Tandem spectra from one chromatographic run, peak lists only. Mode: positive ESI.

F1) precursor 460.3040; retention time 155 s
- S (>50%): 460.311
- M (10-50%): 415.255
- W (<10%): 89.062	133.086	165.085	177.107	179.128	228.117	239.142	265.159	308.197	323.171	327.204	414.269	416.252	417.257	442.267	443.265

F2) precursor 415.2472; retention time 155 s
- S (>50%): 415.253
- M (10-50%): 89.061	133.085	177.112
- W (<10%): 130.087	134.090	178.113	206.141	219.144	221.136	265.162	309.190	310.214	311.215	328.210	371.224	397.237	398.238

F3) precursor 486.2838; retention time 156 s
- S (>50%): 486.288
- M (10-50%): 160.096	204.121	248.147	249.153	264.179	292.174	336.201	442.264	459.300
- W (<10%): 278.162	283.144	293.192	308.209	372.105	383.799	443.257	471.260

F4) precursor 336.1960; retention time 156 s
- S (>50%): 336.197
- M (10-50%): 290.199	300.079
- W (<10%): 113.037	125.001	131.067	157.064	157.127	165.090	168.102	170.120	201.123	203.117	215.129	260.016	264.185	272.185	291.207

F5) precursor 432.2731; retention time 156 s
- S (>50%): 415.253	432.279
- M (10-50%): 133.085	416.254
- W (<10%): 89.059	134.088	177.110	221.137	228.117	265.163	309.187	327.203	371.226	417.256

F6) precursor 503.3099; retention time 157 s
- S (>50%): 486.290
- M (10-50%): 160.095	204.121	248.148	336.201	487.291
- W (<10%): 116.068	249.154	262.163	292.177	293.173	380.227	456.280	458.289	459.296	468.285	469.275	488.292

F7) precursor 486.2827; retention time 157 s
- S (>50%): 486.290
- M (10-50%): 160.095	204.122	248.146	292.176	336.197	380.226	442.265	458.295
- W (<10%): 176.131	177.119	220.155	255.129	264.175	265.185	424.255	468.285	470.257

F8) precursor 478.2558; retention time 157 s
- S (>50%): 478.261
- M (10-50%): 374.145	475.297
- W (<10%): 82.951	97.967	205.198	206.141	227.109	288.033	296.043	317.005	321.135	405.250	415.208	429.230	459.545	476.169	476.314

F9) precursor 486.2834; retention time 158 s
- S (>50%): 248.149	292.175	336.202	442.261
- M (10-50%): 114.090	117.075	132.101	188.089	204.121	206.134	220.157	282.162	282.987	337.214	380.236	458.294	468.279	471.282

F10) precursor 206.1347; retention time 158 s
- S (>50%): 206.137
- M (10-50%): 170.118
- W (<10%): 76.076	101.099	102.059	103.070	159.118	187.111	188.127

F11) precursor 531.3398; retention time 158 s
- S (>50%): 486.288
- M (10-50%): 204.121	248.148	292.177	336.196	487.290	516.299
- W (<10%): 160.091	223.143	278.161	300.147	366.209	382.235	458.299	468.269	487.335	488.290	499.301

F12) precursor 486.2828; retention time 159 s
- S (>50%): 144.068	228.121	248.144	292.168	336.203	342.053	429.172	458.294	466.205	483.263	486.283
- M (10-50%): 120.076	158.119	246.177	338.111	365.222	441.085	453.211

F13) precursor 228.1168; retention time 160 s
- S (>50%): 99.039	186.958
- M (10-50%): 105.940	115.950	129.958	183.106	183.143	197.017

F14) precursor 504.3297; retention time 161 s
- S (>50%): 504.336
- M (10-50%): 459.278
- W (<10%): 83.050	131.069	133.084	177.111	199.106	202.128	309.183	312.231	322.091	327.207	351.227	371.224	415.251	460.280	461.278	486.285

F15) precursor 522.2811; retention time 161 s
- S (>50%): 522.286
- W (<10%): 163.117	187.144	189.131	197.094	254.061	261.128	301.143	305.155	318.182	348.219	370.990	460.274	484.309	499.307	507.901	520.276	520.334

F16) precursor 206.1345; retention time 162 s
- S (>50%): 206.138
- M (10-50%): 170.117	188.128
- W (<10%): 76.080	95.049	102.058	112.071	126.088	159.114	189.073

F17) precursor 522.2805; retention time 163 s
- S (>50%): 522.286
- M (10-50%): 519.319
- W (<10%): 83.050	87.098	110.068	177.089	179.117	217.107	228.121	229.130	261.123	289.178	315.142	378.062	446.970	474.267	520.327	520.423

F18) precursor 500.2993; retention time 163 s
- S (>50%): 306.187	486.284
- M (10-50%): 86.095	116.067	142.087	177.109	218.137	221.130	262.163	274.126	306.275	350.212	352.223	458.307	482.307	497.246	498.237	500.303

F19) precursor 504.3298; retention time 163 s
- S (>50%): 504.336
- M (10-50%): 459.276	486.288
- W (<10%): 103.040	133.086	147.068	188.127	209.099	282.188	336.202	353.216	429.267	458.302	460.281	460.319	461.253	487.237	487.282

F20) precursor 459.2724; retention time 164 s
- S (>50%): 133.085	459.279
- M (10-50%): 177.115	221.138
- W (<10%): 89.061	99.043	115.035	131.070	140.069	220.139	228.124	255.132	257.137	265.167	297.098	327.194	372.230	415.257

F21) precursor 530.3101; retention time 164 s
- S (>50%): 530.312
- M (10-50%): 204.121	248.148	264.182	292.172	336.205	380.233
- W (<10%): 102.058	220.151	293.178	308.207	327.172	334.702	337.214	452.273	486.290	502.329	512.307

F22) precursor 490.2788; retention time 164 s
- S (>50%): 473.258	490.285
- M (10-50%): 103.039	133.086	474.259
- W (<10%): 89.058	147.064	175.097	177.113	191.090	222.141	279.131	283.150	286.071	427.257	452.821	455.238	475.257

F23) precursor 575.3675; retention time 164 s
- S (>50%): 530.323
- M (10-50%): 204.127	248.147	249.152	278.157	292.174	336.197	380.224	424.255	502.319	531.318	532.322	560.328
- W (<10%): 160.094	381.222	468.286	512.307	561.342

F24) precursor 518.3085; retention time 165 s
- S (>50%): 473.261	500.305
- M (10-50%): 103.040	109.058	133.085	146.107	159.077	204.085	234.132	312.038	330.966	352.097	392.206	435.239	477.772	481.097	496.228	504.306

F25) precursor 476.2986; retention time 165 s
- S (>50%): 459.278
- M (10-50%): 103.037	131.068	147.062	148.066	212.028	221.151	223.105	228.121	231.102	300.139	339.165	341.167	351.152	389.264	428.266	460.287	474.273

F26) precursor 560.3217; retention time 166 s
- S (>50%): 544.331
- M (10-50%): 133.085	218.137	262.163	306.195	350.214	394.238	438.270	543.306	545.336	560.324
- W (<10%): 146.086	263.189	264.173	526.315	527.314	544.397	556.698

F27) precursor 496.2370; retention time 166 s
- S (>50%): 228.119	496.236
- M (10-50%): 175.070	215.116	227.121	279.139	292.107	303.178	304.154	309.127	311.257	329.655	368.239	397.136	437.230	438.243	452.050	453.339

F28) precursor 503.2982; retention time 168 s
- S (>50%): 133.085	503.305
- M (10-50%): 89.058	177.111	221.136
- W (<10%): 87.042	134.088	178.116	222.144	265.167	283.175	309.188	327.205	353.221	397.240	415.250	459.281	487.283

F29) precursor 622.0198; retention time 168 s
- S (>50%): 574.342	622.028
- M (10-50%): 248.149	292.173	336.201	380.229	546.346	575.347
- W (<10%): 220.154	247.928	269.942	381.228	424.250	426.259	455.987	540.006	604.351	619.404

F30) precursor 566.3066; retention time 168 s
- S (>50%): 563.340
- M (10-50%): 93.025	128.075	169.083	209.144	228.116	261.132	261.158	323.050	380.233	402.176	436.248	480.037	519.307	528.346	554.299	564.227	564.335

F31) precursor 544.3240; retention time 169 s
- S (>50%): 350.212
- M (10-50%): 133.084	181.080	262.159	306.186	340.196	351.231	355.247	394.235	395.245	420.699	454.022	526.329	530.317	530.379	531.312	541.280	542.262

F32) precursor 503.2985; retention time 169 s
- S (>50%): 503.305
- M (10-50%): 133.086	177.111	265.169	327.203	415.253
- W (<10%): 89.061	129.088	134.088	179.127	203.132	221.132	299.016	309.190	337.191	353.214	397.241	485.302

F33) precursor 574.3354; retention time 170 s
- S (>50%): 248.145	336.196	380.228	424.255
- M (10-50%): 119.049	195.105	202.137	204.121	292.175	292.214	328.098	453.652	475.574	530.333	532.325	546.354	558.328	560.332

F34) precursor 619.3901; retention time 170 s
- S (>50%): 574.348	575.346
- M (10-50%): 229.916	247.922	248.142	288.920	289.955	292.175	322.173	331.958	336.196	337.194	410.238	460.876	475.982	540.007	558.004	576.345

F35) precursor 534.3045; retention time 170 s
- S (>50%): 534.312
- M (10-50%): 133.086	517.285
- W (<10%): 103.036	147.067	158.101	177.112	188.130	247.139	277.065	283.177	307.181	415.250	434.094	515.315	518.289	519.290	532.352

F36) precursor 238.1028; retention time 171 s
- S (>50%): 120.081	192.100
- M (10-50%): 166.086	193.107	220.096	238.105
- W (<10%): 93.096	99.119	121.041	121.090	135.080	154.988	192.142	207.107	225.104

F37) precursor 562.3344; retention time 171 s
- S (>50%): 547.338	562.340
- M (10-50%): 89.061	93.070	103.039	133.085	173.082	177.110	221.137	265.164	314.196	323.108	323.174	353.218	354.116	517.290	544.340	548.340

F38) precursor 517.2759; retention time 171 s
- S (>50%): 503.298
- M (10-50%): 87.040	89.062	103.042	177.115	188.124	192.017	211.109	235.126	270.145	281.098	281.137	282.075	284.140	297.936	330.170	411.138	482.212

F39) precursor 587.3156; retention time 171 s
- S (>50%): 306.190	350.218
- M (10-50%): 159.085	174.109	218.139	262.159	307.195	308.204	351.210	377.232	394.249	409.241	438.269	439.271	482.291	546.354	585.289	587.319

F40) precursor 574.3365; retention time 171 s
- S (>50%): 571.328
- M (10-50%): 80.058	165.084	205.076	239.128	245.134	260.158	303.009	305.072	321.209	336.217	368.208	387.173	389.119	425.250	463.067	571.013	572.330

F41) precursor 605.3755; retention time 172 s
- S (>50%): 588.359
- M (10-50%): 262.166	306.192	350.216	351.221	394.241	438.268	482.298	589.359
- W (<10%): 123.039	133.088	174.110	218.135	263.183	395.246	538.790	587.330	590.365

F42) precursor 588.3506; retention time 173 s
- S (>50%): 306.190	394.241	588.358
- M (10-50%): 174.111	177.110	197.118	210.968	218.136	262.163	271.115	307.199	308.207	350.213	438.293	547.334	581.662	585.290	586.287

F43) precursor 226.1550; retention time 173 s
- S (>50%): 91.053
- M (10-50%): 154.969	165.930	181.107	186.952	207.136	209.106

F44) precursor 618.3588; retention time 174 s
- S (>50%): 618.367
- M (10-50%): 138.089	248.143	271.129	292.175	332.948	336.198	380.231	396.258	468.272	496.288	574.343	585.297	590.374	602.345	611.569	615.823
- W (<10%): 231.129

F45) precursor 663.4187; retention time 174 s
- S (>50%): 292.173	424.252	618.368	619.370	622.030
- M (10-50%): 172.105	186.113	248.148	336.196	339.049	380.225	425.259	468.272	618.420	620.357	620.496	648.383	656.355

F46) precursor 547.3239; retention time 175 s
- S (>50%): 89.060	133.085	142.092	163.109	186.091	200.123	202.113	218.132	221.102	261.152	292.167	294.190	366.111	396.257	470.982	508.227	519.503	543.959

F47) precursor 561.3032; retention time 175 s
- S (>50%): 89.059	221.133	235.116	239.150	547.323	561.301
- M (10-50%): 87.049	120.083	133.092	177.204	219.112	230.122	265.195	340.167	401.181	425.003	522.579	558.298

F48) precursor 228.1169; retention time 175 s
- S (>50%): 228.120
- W (<10%): 93.074	107.086	128.950	141.958	186.985	226.041

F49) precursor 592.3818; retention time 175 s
- S (>50%): 79.067	93.073	133.085	177.110	212.086	229.126	237.105	250.164	309.176	312.176	359.178	397.227	397.262	433.142	441.260	529.308	551.796	592.375

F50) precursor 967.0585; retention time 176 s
- S (>50%): 922.007
- M (10-50%): 922.100	923.003
- W (<10%): 192.110	245.933	265.137	321.922	325.125	424.025	446.695	565.979	677.986	752.228	789.994	790.068	923.993	924.168	963.258

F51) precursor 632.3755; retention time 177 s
- S (>50%): 350.216	394.240	629.310	632.384
- M (10-50%): 219.125	237.109	262.177	277.096	306.191	359.152	438.265	440.280	482.295	591.361	618.362	629.505	629.813	630.323

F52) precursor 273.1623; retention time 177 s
- S (>50%): 119.085	140.066	181.072	188.072	217.078	226.148	234.032	237.193
- M (10-50%): 257.108

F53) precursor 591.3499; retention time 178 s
- S (>50%): 591.356
- M (10-50%): 133.085	177.111	221.139
- W (<10%): 89.059	175.095	254.079	265.160	353.214	397.243	426.263	441.260	470.302	485.294	503.305	547.325	548.338	575.332

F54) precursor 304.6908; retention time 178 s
- S (>50%): 166.085	182.114
- M (10-50%): 89.059	91.065	95.085	132.103	133.081	144.097	151.097	158.114	177.109	201.106	218.057	220.146	221.143	223.165	268.119	287.150

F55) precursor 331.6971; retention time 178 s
- S (>50%): 87.047	89.056	98.059	123.115	204.137	206.063	220.147	249.147	254.204	264.174	273.169	293.136	298.173	303.105	329.152
- M (10-50%): 169.102	226.890

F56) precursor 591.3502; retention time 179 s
- S (>50%): 575.339	588.403
- M (10-50%): 88.090	123.084	133.082	177.111	233.114	294.197	337.197	338.213	349.065	381.223	382.227	443.215	544.338	576.353	585.322	589.425

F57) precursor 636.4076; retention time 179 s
- S (>50%): 89.070	167.104	176.133	177.108	235.117	250.809	278.107	293.158	352.161	385.982	429.959	450.011	451.119	469.849	485.291	627.721	633.391	634.849

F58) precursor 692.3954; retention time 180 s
- S (>50%): 262.164	306.190	394.240	438.267	676.415
- M (10-50%): 133.088	177.115	218.134	350.226	438.311	482.305	526.318	570.338	634.404	656.312	675.380	677.404	677.456

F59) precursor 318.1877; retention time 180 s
- S (>50%): 89.059	133.083	188.125
- M (10-50%): 133.108	155.098	167.101	174.068	175.095	177.113	189.135	221.135	237.887	241.094	254.014	265.167	282.088	316.167
- W (<10%): 299.111

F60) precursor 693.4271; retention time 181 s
- S (>50%): 676.408
- M (10-50%): 262.159	306.191	307.189	350.217	394.245	438.268	482.305	526.326	607.759	675.383	677.409	693.420
- W (<10%): 351.213	369.226	550.783	563.073	649.623

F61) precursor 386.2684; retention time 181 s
- S (>50%): 369.247
- M (10-50%): 89.058	103.076	133.087	147.108	263.955	292.177	328.216	334.224	336.200	338.175	344.717	351.173	370.248	371.240	380.228	381.225	386.271

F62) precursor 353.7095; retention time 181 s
- S (>50%): 204.121	292.175	336.209
- M (10-50%): 100.074	109.109	116.067	133.083	142.084	160.091	161.094	219.119	242.037	245.026	267.136	294.177	318.203	335.255	338.708

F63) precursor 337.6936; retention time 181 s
- S (>50%): 89.060	133.083	329.187
- M (10-50%): 130.084	144.085	177.111	196.083	210.119	218.100	221.140	232.132	249.116	262.091	264.169	301.170	307.178	321.129	329.686

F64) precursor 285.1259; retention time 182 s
- S (>50%): 285.130
- W (<10%): 95.088	141.161	177.116	191.174	193.118	215.123	221.115	225.251	228.116	243.079

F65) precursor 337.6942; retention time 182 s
- S (>50%): 133.086	177.111
- M (10-50%): 127.077	131.072	133.109	144.079	166.088	178.118	207.134	222.140	223.094	233.070	285.159	292.240	307.167	328.923	329.182	329.686

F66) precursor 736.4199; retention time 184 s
- S (>50%): 720.444	736.431
- M (10-50%): 164.921	175.119	177.116	306.186	350.215	394.241	435.118	438.264	439.271	458.121	482.299	483.297	526.315	570.347	719.414	721.439

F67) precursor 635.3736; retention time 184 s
- S (>50%): 97.065	99.052	247.144	277.172	291.145	293.177	323.190	338.217	370.212	382.246	584.765	588.371	593.815	619.356	620.365	633.349	635.379
- M (10-50%): 250.159

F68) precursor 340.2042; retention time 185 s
- S (>50%): 89.059	133.085	177.110
- M (10-50%): 131.070	155.098	221.134	340.205
- W (<10%): 90.061	111.073	115.079	134.089	135.089	146.091	175.094	191.094	243.158	283.183	309.192

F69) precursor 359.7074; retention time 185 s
- S (>50%): 133.086
- M (10-50%): 89.059	89.075	155.089	177.108	188.101	210.112	211.150	221.132	233.067	240.119	287.152	313.124	340.198	340.699	351.195	351.701
- W (<10%): 193.038

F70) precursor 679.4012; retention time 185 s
- S (>50%): 133.084	177.111
- M (10-50%): 89.061	90.063	145.052	159.107	193.125	201.120	221.136	235.118	265.157	265.187	283.171	309.188	353.223	547.319	630.211	648.128

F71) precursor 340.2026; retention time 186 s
- S (>50%): 133.085
- M (10-50%): 80.052	89.060	102.068	139.046	155.096	177.112	203.123	221.136
- W (<10%): 124.079	176.116	193.087	228.033	231.140	240.098	294.142	315.185	318.189

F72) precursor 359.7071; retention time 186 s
- S (>50%): 177.110	351.194
- M (10-50%): 90.062	117.091	127.075	173.023	188.100	221.142	222.137	224.943	230.156	232.133	271.114	274.004	298.163	340.223	340.721	357.158

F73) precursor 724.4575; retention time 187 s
- S (>50%): 724.464
- M (10-50%): 228.117	296.111	721.949
- W (<10%): 134.083	183.097	199.180	203.110	259.964	285.110	287.155	293.179	358.994	370.198	446.240	488.100	522.218	716.654

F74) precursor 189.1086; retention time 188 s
- S (>50%): 171.100	189.110
- M (10-50%): 125.094
- W (<10%): 83.087	97.103	107.086	121.974	126.104	143.104	147.097	153.088	155.837	162.051	164.984	171.073	172.107	182.945

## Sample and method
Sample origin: Homo sapiens
Acquired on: maXis
Preparation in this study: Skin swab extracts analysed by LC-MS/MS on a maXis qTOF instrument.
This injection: material: skin swab extract
Data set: skin swabs
Keywords: skin swabs, lesions
